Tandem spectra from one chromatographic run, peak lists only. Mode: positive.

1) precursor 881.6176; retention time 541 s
very strong (>50%): 881.6306
weak (<5%): 190.1271; 228.1165; 342.7720; 350.0309; 357.0728; 414.0178; 434.2517; 589.5485; 640.4420; 655.5002; 720.9139; 822.5655; 834.1704; 877.6735; 878.6700; 879.6179; 879.6593

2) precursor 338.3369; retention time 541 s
very strong (>50%): 87.0469; 95.0842; 107.0869; 181.9979; 209.1863; 230.0369; 297.0493; 299.2753; 303.3070; 308.9095; 322.3220
strong (20-50%): 171.1520
medium (5-20%): 163.1823

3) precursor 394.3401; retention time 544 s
very strong (>50%): 394.3431
medium (5-20%): 228.1194; 322.2542; 354.9711
weak (<5%): 143.0950; 191.1856; 215.9732; 281.2034; 283.1799; 324.9900; 353.2294; 392.2938

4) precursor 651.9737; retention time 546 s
very strong (>50%): 117.0913; 173.1531; 233.1740; 243.1850; 649.4305
strong (20-50%): 115.0811; 123.0566; 147.0999; 228.1284; 240.2326; 290.7173; 301.7185; 349.2544; 482.2723; 485.1525; 605.1238; 648.9448; 650.0052

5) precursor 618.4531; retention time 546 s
very strong (>50%): 115.1110; 117.0916; 173.1532; 175.1327; 233.1745
medium (5-20%): 101.0965; 115.0752; 116.1168; 173.1188; 174.1542; 176.1413; 228.1173; 231.1961; 291.2185; 292.2162; 349.2625; 407.3003; 408.3053

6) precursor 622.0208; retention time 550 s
very strong (>50%): 622.0174
strong (20-50%): 117.0923; 173.1539; 231.1942; 540.0096
medium (5-20%): 115.0793; 115.1113; 118.0984; 238.1531; 290.9334; 324.2932; 339.2359; 393.9655; 537.9912; 578.2491; 579.9608; 583.8754; 620.4185

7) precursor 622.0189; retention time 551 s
very strong (>50%): 173.1564; 228.1202
strong (20-50%): 117.0873; 158.1159; 209.0856; 231.9099; 233.1784; 249.2051; 270.2543; 273.1190; 394.4427; 407.2976; 413.2978; 455.9999; 519.9780; 538.3243; 555.6932; 620.4186

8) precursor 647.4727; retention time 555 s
very strong (>50%): 115.1116; 117.0911; 173.1528; 175.1321
strong (20-50%): 233.1722; 291.2173
medium (5-20%): 101.0963; 115.0761; 116.1139; 118.0951; 174.1571; 228.1200; 231.1962; 292.2183; 349.2649; 407.2988; 465.3402; 581.4312

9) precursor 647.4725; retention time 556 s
very strong (>50%): 115.1119; 117.0912; 173.1527; 175.1333
strong (20-50%): 101.0952; 233.1741; 291.2179
medium (5-20%): 115.0754; 118.0941; 174.1490; 176.1349; 191.1634; 231.1942; 234.1784; 349.2548; 407.2989; 523.3874
weak (<5%): 350.2580

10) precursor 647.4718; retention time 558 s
very strong (>50%): 115.1112; 117.0903; 173.1539; 175.1336; 233.1752
strong (20-50%): 291.2153
medium (5-20%): 99.0790; 101.0914; 133.0862; 173.1150; 176.1363; 228.1216; 231.1978; 234.1808; 407.3025; 408.3015; 465.3421; 645.4720

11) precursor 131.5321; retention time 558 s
very strong (>50%): 111.0189
strong (20-50%): 100.0201; 110.0162; 112.0173; 118.9677; 124.9634
medium (5-20%): 97.9513; 98.9623; 115.9629; 117.9599; 121.9679; 124.9887
weak (<5%): 112.0622

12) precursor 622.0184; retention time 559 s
very strong (>50%): 141.1702; 193.1955; 226.0191; 228.1223; 236.2343; 252.9311; 288.9323; 291.2192; 303.0038; 348.0365; 420.2945; 447.2917; 452.3442; 455.9966; 540.0068; 580.5443
strong (20-50%): 481.3820; 584.2061

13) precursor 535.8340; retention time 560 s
very strong (>50%): 282.2786; 489.8035
strong (20-50%): 281.2920; 299.3065; 318.7980; 336.8084; 363.7886; 408.7885; 426.7962; 453.7867; 471.8093
medium (5-20%): 224.8849; 228.1121; 304.9432; 322.0845; 454.7856; 487.8141; 533.8546

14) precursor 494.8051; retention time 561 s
very strong (>50%): 363.7820; 471.8022; 489.8055; 490.8230
strong (20-50%): 125.1366; 219.8703; 228.1366; 251.1755; 275.8084; 287.7914; 318.7711; 319.8090; 320.7711; 341.8265; 354.8098; 412.9635; 435.2453; 473.8220

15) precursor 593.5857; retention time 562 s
very strong (>50%): 310.3102
strong (20-50%): 309.3271; 311.3126
medium (5-20%): 172.1066; 228.1200; 258.0511; 327.3351; 348.0678; 371.0965; 433.2968; 590.3901; 590.4116; 591.5059
weak (<5%): 300.0421; 312.3121; 314.2742; 334.0388; 389.7086

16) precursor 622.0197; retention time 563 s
very strong (>50%): 184.0900; 203.1280; 211.0900; 287.1752; 393.9799; 394.9800; 408.9518; 495.9969; 540.0071; 540.0797; 603.4312; 611.3574; 619.7619
strong (20-50%): 212.0896; 282.2854; 357.0980; 393.9237; 477.9939

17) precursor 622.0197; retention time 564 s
very strong (>50%): 622.0229
medium (5-20%): 157.0926; 176.1373; 190.9012; 211.0874; 228.1107; 311.3350; 416.0594; 434.9434; 443.9745; 457.8589; 459.2911; 521.8408; 577.8670; 591.3248; 620.3349; 620.3785; 620.4695

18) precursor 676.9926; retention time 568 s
very strong (>50%): 115.1122; 117.0914; 173.1534; 175.1329
strong (20-50%): 231.2000; 233.1755; 291.2155
medium (5-20%): 115.0716; 159.1409; 174.1555; 176.1409; 232.1904; 261.2071; 292.2264; 349.2621; 405.2886; 407.3132; 465.3468

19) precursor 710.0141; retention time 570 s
very strong (>50%): 115.1120; 117.0903; 231.2001; 487.3295; 706.4560; 706.4823; 706.9691; 707.4687; 708.0351
strong (20-50%): 89.0717; 159.1429; 175.1313; 243.1722; 272.7042; 399.8424; 465.9637; 551.3279; 707.1569

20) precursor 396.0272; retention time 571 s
very strong (>50%): 228.1210
medium (5-20%): 155.0688; 222.9801; 243.8866; 260.0508; 279.1957; 284.3108; 354.9616; 359.1472; 375.7866; 379.3328; 394.3701
weak (<5%): 351.0922

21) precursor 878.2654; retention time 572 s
very strong (>50%): 97.0652; 117.0901; 228.1214; 283.1649; 327.9200; 410.7714; 699.5142; 708.4636; 781.9658; 834.4480; 874.0545
strong (20-50%): 299.0647; 355.0894; 373.0686; 443.9179; 468.9763; 671.3379; 776.5415

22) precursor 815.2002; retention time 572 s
very strong (>50%): 355.0703; 356.0707
strong (20-50%): 239.0975; 281.0524; 299.0612; 300.0589; 503.1089
medium (5-20%): 167.0867; 221.0840; 285.0160; 301.0578; 357.0598; 358.0733; 375.0677; 400.9838; 429.0870; 505.1049; 697.5217

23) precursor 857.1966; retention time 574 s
very strong (>50%): 855.2068
strong (20-50%): 855.1281
medium (5-20%): 117.0862; 241.0890; 291.2250; 299.0896; 309.2253; 341.0208; 356.0705; 357.0641; 372.1060; 430.0956; 529.9749; 546.4535; 603.4116; 688.4230; 716.1850; 797.5396

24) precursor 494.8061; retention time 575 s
very strong (>50%): 228.1175; 318.7910; 489.8015
strong (20-50%): 183.2095; 213.0465; 223.1268; 235.2491; 262.0508; 263.1442; 267.2062; 272.8269; 308.8091; 319.7998; 361.8024; 364.7964; 371.7803; 409.8045; 471.8452

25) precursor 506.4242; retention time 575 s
very strong (>50%): 183.2104
strong (20-50%): 82.9875; 85.1033; 113.1336; 212.0363; 265.1925; 424.3046; 447.3827; 448.3904; 470.1839
medium (5-20%): 228.1240; 232.0539; 299.1211; 305.1528; 343.2427; 348.1599; 443.9130; 443.9749

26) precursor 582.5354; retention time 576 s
very strong (>50%): 564.5361
strong (20-50%): 264.2695; 265.2555; 282.2780; 300.2900; 318.2967; 565.5394
medium (5-20%): 111.1198; 175.0668; 270.2751; 284.2903; 320.0190; 351.2601; 519.9656; 537.5396; 547.5312; 566.5357; 579.6620

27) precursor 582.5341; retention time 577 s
very strong (>50%): 300.2885; 564.5342; 565.5369
strong (20-50%): 264.2705; 282.2781; 546.5256
medium (5-20%): 251.8465; 275.8809; 283.3091; 318.2740; 319.3200; 320.7993; 324.2888; 497.8952; 566.5466; 579.5278; 579.6510; 580.6637

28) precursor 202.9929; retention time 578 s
very strong (>50%): 114.9562; 115.9753; 158.9644; 161.9720; 180.9750; 197.9877
strong (20-50%): 126.0647; 160.0006; 165.1842; 178.9619; 198.9815
medium (5-20%): 134.0436; 196.9609

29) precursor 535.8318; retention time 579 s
very strong (>50%): 471.7941; 489.8105
strong (20-50%): 228.1139; 233.8145; 238.9762; 283.2787; 318.8093; 352.8156; 363.7899; 381.8020; 408.7867; 490.7999; 532.4826
medium (5-20%): 274.7985; 289.7914; 361.7977; 426.7953; 487.8423

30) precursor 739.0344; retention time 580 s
very strong (>50%): 739.0438
medium (5-20%): 115.1150; 116.1174; 173.1491; 175.1280; 185.1355; 231.1969; 262.0301; 388.2768; 429.0817; 429.2711; 448.8027; 503.7667; 521.3004; 649.9683; 716.5018; 736.5564; 737.0773

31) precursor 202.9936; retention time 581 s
very strong (>50%): 133.9769; 179.9876
strong (20-50%): 156.9910; 160.9574; 161.9681; 168.1005; 178.9626; 179.0755; 186.1109; 198.9638
medium (5-20%): 180.1068

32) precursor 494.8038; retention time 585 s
very strong (>50%): 489.8092
strong (20-50%): 181.9603; 189.0061; 228.1197; 252.0592; 257.1017; 274.8045; 318.7873; 381.8120; 408.7835; 471.7701; 487.8069; 490.8104
medium (5-20%): 193.1127; 260.1505; 320.0117; 469.7778; 471.8076

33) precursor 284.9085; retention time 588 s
very strong (>50%): 243.8832; 261.8951; 284.9081
strong (20-50%): 215.8915; 228.1234; 229.1234; 233.9019; 240.2311; 245.8790; 256.8827; 263.8884
medium (5-20%): 116.9742; 202.8666; 220.8714; 221.8716; 245.9166; 251.9193; 279.9047

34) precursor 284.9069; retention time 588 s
very strong (>50%): 215.8913; 228.1219; 261.8953
strong (20-50%): 143.9601; 192.8760; 202.8565; 210.8826; 225.1170; 233.8998; 234.9049; 248.8964; 257.1290; 263.8872; 279.9034; 284.9106
medium (5-20%): 128.9618; 233.8769; 240.0195

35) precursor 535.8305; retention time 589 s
very strong (>50%): 489.8040
strong (20-50%): 262.8482; 283.2754; 291.8027; 318.7956; 363.7906; 381.8063; 408.7808; 471.8009; 487.8034; 490.8141
medium (5-20%): 246.8064; 274.8101; 282.2790; 299.3140; 406.7975; 426.7889; 453.7843

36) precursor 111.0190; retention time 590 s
very strong (>50%): 88.0025; 109.0160; 109.0896
strong (20-50%): 89.0045

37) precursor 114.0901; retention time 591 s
very strong (>50%): 114.0923
medium (5-20%): 101.9590

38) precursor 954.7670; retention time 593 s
very strong (>50%): 145.1223; 289.2371
strong (20-50%): 208.0998; 270.9053; 361.3003; 433.3479; 505.4082; 569.3748; 577.9019; 936.3038; 937.7532
medium (5-20%): 213.9804; 362.3063; 570.2903; 640.8278; 724.3521; 938.7349; 938.7899

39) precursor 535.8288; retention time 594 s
very strong (>50%): 282.2819; 408.7996; 426.8016; 453.7921; 489.8061
strong (20-50%): 228.1136; 229.7995; 264.2676; 274.8004; 289.7737; 318.7917; 363.7855; 379.7950; 381.7994; 471.8025; 487.8157; 490.8014; 512.8019

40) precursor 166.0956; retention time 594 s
very strong (>50%): 80.9498; 109.0759

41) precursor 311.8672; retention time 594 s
very strong (>50%): 82.9448; 90.9770; 139.9880; 205.9973; 228.1201; 310.0614; 310.3512
strong (20-50%): 310.1268

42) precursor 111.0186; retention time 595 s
very strong (>50%): 89.0044; 97.9515; 98.0072; 100.0195
strong (20-50%): 84.9990
medium (5-20%): 97.0377

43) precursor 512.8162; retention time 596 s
very strong (>50%): 184.8895; 260.8219; 270.0516; 317.9013; 327.1234; 510.4544; 510.5427
strong (20-50%): 218.9273; 243.8527; 256.8224; 276.8667; 307.8698; 346.9280; 389.2928; 427.9906; 442.8083; 453.7915; 509.5648

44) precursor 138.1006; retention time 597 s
very strong (>50%): 138.1038
strong (20-50%): 137.1074
medium (5-20%): 137.0740; 138.1293
weak (<5%): 138.1605

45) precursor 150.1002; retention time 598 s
very strong (>50%): 150.1038
medium (5-20%): 80.9488; 109.0779; 113.9637; 123.0881

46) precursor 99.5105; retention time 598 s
very strong (>50%): 88.0047; 97.0090
strong (20-50%): 79.0005; 79.9976; 89.0032; 97.9997
medium (5-20%): 78.0011; 83.9997; 85.0003; 87.0102; 90.0094; 91.0077; 96.0071

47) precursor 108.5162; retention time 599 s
very strong (>50%): 98.0146
medium (5-20%): 85.0087; 87.0010
weak (<5%): 98.1287; 99.0931

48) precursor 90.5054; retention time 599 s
very strong (>50%): 87.0043; 88.0028; 89.0019
strong (20-50%): 79.9956; 83.9942
medium (5-20%): 77.9984; 78.9976; 84.9917

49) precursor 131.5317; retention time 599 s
very strong (>50%): 100.0149; 111.0183; 113.9634; 125.9593
strong (20-50%): 89.9117; 103.9443; 110.0154; 112.0182; 115.9659; 120.9625; 121.9718; 124.9678; 126.9715

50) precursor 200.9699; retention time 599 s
very strong (>50%): 177.9805
strong (20-50%): 115.9758; 118.0719; 137.9681; 156.9782; 160.9485; 176.9640; 177.9575; 178.9871; 182.9607
medium (5-20%): 96.9363; 97.9704; 101.9498; 114.9483; 150.9774; 159.9431; 165.9706; 173.1070

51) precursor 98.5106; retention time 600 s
very strong (>50%): 87.0043
strong (20-50%): 88.0056; 96.0096; 97.0090
medium (5-20%): 77.9978; 78.9976; 82.9960; 83.9954; 89.9390; 90.0091; 90.9485; 93.0011

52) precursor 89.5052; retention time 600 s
very strong (>50%): 87.0031
strong (20-50%): 77.9990
medium (5-20%): 77.0012; 79.0005; 82.9972; 86.9597; 88.0008

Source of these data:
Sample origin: Homo sapiens
MS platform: maXis
Preparation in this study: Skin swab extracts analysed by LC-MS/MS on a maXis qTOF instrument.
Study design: Skin swab extracts from human subjects, including lesions, were analysed by LC-MS/MS for untargeted metabolomics. Swabs were arranged on two plates, with blanks, pooled QCs, saline and lotion controls.
Material: skin swab extract
Project: skin swabs
